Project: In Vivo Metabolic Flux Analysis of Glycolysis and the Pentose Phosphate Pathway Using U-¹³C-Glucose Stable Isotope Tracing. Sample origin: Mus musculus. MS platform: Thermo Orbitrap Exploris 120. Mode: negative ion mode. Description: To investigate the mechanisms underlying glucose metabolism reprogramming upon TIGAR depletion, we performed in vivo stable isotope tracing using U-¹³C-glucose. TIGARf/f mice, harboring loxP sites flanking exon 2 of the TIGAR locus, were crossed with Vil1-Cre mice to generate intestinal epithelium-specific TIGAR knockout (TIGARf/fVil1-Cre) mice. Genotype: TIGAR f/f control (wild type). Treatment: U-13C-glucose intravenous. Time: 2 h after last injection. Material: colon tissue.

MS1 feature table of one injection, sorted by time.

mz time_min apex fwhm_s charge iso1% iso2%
110.9544 4.05 2.8e5 3 - - -
686.0402 4.05 2.7e5 2 - - -
125.0067 4.05 2.4e6 4 1 5 11
203.0866 4.05 1.2e6 5 - - -
130.0621 4.05 1.0e6 1 - - -
755.1352 4.05 7.4e5 2 - - -
505.1062 4.06 1.3e6 2 1 18 -
191.0197 4.06 1.2e6 4 1 13 -
630.1207 4.06 1.1e6 2 1 20 -
106.9808 4.06 4.7e5 3 - - -
81.9531 4.06 4.0e5 3 - - -
230.9876 4.06 4.0e5 3 - - -
111.0088 4.06 3.8e5 4 - - -
886.2044 4.06 3.6e5 2 - - -
185.0125 4.06 2.9e5 3 - - -
306.0766 4.06 2.7e5 4 - - -
202.0788 4.06 2.0e6 5 - - -
135.0299 4.06 1.1e6 4 - - -
636.1756 4.06 6.8e5 2 - - -
201.0710 4.06 6.6e5 4 1 23 -
380.0915 4.06 6.5e5 2 - - -
355.0021 4.06 5.8e5 3 - - -
761.1904 4.06 3.9e5 1 - - -
163.0612 4.06 3.6e5 2 - - -
892.2597 4.06 2.9e5 2 - - -
156.9234 4.07 2.6e5 2 - - -
511.1609 4.07 3.7e5 2 - - -
112.0517 4.08 2.5e6 2 - - -
140.9398 4.08 7.8e5 4 - - -
103.0037 4.08 4.7e5 3 - - -
437.0088 4.08 4.5e5 4 - - -
436.0112 4.08 3.7e5 4 - - -
517.2157 4.08 3.4e5 2 - - -
329.9128 4.08 2.6e5 4 1 25 -
133.0142 4.08 6.8e5 4 - - -
287.9943 4.08 6.2e5 4 - - -
779.3551 4.08 5.3e5 1 1 23 -
648.2851 4.08 4.1e5 1 - - -
386.1463 4.08 3.9e5 2 - - -
101.0244 4.08 3.5e5 5 - - -
255.0768 4.08 2.9e5 2 - - -
211.0395 4.09 4.2e5 2 - - -
332.0446 4.09 3.6e5 4 - - -
115.9207 4.09 2.9e5 5 - - -
402.0609 4.09 2.7e5 3 - - -
135.0299 4.09 1.9e6 3 - - -
147.0299 4.09 8.0e5 4 - - -
72.9931 4.09 5.9e5 5 - - -
408.1157 4.09 4.8e5 2 - - -
136.0333 4.09 4.5e5 4 - - -
75.0088 4.09 4.5e5 4 - - -
212.0527 4.09 3.4e5 3 - - -
442.0661 4.09 3.2e5 2 - - -
448.1210 4.09 2.6e5 2 - - -
179.0561 4.09 1.8e6 4 1 9 -
299.0876 4.09 1.6e6 2 1 10 8
293.0328 4.09 1.3e6 3 1 6 11
183.0663 4.09 6.7e5 2 1 14 24
139.0433 4.09 5.6e5 4 - - -
92.0345 4.09 5.4e5 7 - - -
443.0637 4.09 5.3e5 2 - - -
449.1185 4.09 5.1e5 2 - - -
414.1706 4.09 4.8e5 2 1 12 11
318.0492 4.09 4.3e5 3 - - -
189.0881 4.09 4.0e5 2 - - -
138.0400 4.09 2.9e5 5 - - -
276.0274 4.09 2.7e5 2 - - -
343.1221 4.09 2.5e5 2 - - -
209.0303 4.10 5.9e5 3 1 13 -
283.1136 4.10 1.5e6 2 1 10 -
466.1236 4.10 6.6e5 3 1 18 -
364.0919 4.10 3.4e5 2 1 12 -
173.0091 4.10 3.1e5 2 - - -
204.9791 4.10 2.6e5 4 - - -
271.0040 4.11 1.8e6 3 - - -
277.0588 4.11 1.7e6 3 1 7 -
191.9838 4.11 5.6e5 5 - - -
117.9287 4.11 1.1e6 3 1 8 -
195.9058 4.11 6.2e5 1 - - -
114.9341 4.11 5.1e5 3 - - -
99.0087 4.11 4.2e5 3 - - -
226.9964 4.11 3.1e5 2 - - -
118.9269 4.11 2.8e5 3 - - -
118.0510 4.12 1.6e6 1 - - -
126.0032 4.12 1.0e6 2 - - -
165.0405 4.12 1.0e6 2 1 7 -
74.0247 4.12 8.0e5 1 - - -
142.9986 4.12 5.7e5 2 - - -
154.9474 4.12 3.8e5 1 - - -
208.9851 4.12 3.7e5 1 - - -
206.0101 4.12 3.4e5 1 - - -
265.1480 4.12 3.2e5 3 1 15 -
239.0773 4.12 2.8e5 1 - - -
149.0456 4.12 2.7e5 3 - - -
85.0295 4.12 2.5e5 4 - - -
265.0477 4.12 1.7e6 1 - - -
236.9713 4.12 1.3e6 4 - - -
307.0672 4.12 5.1e5 1 - - -
235.0371 4.12 3.7e5 1 - - -
241.0919 4.12 3.7e5 2 - - -
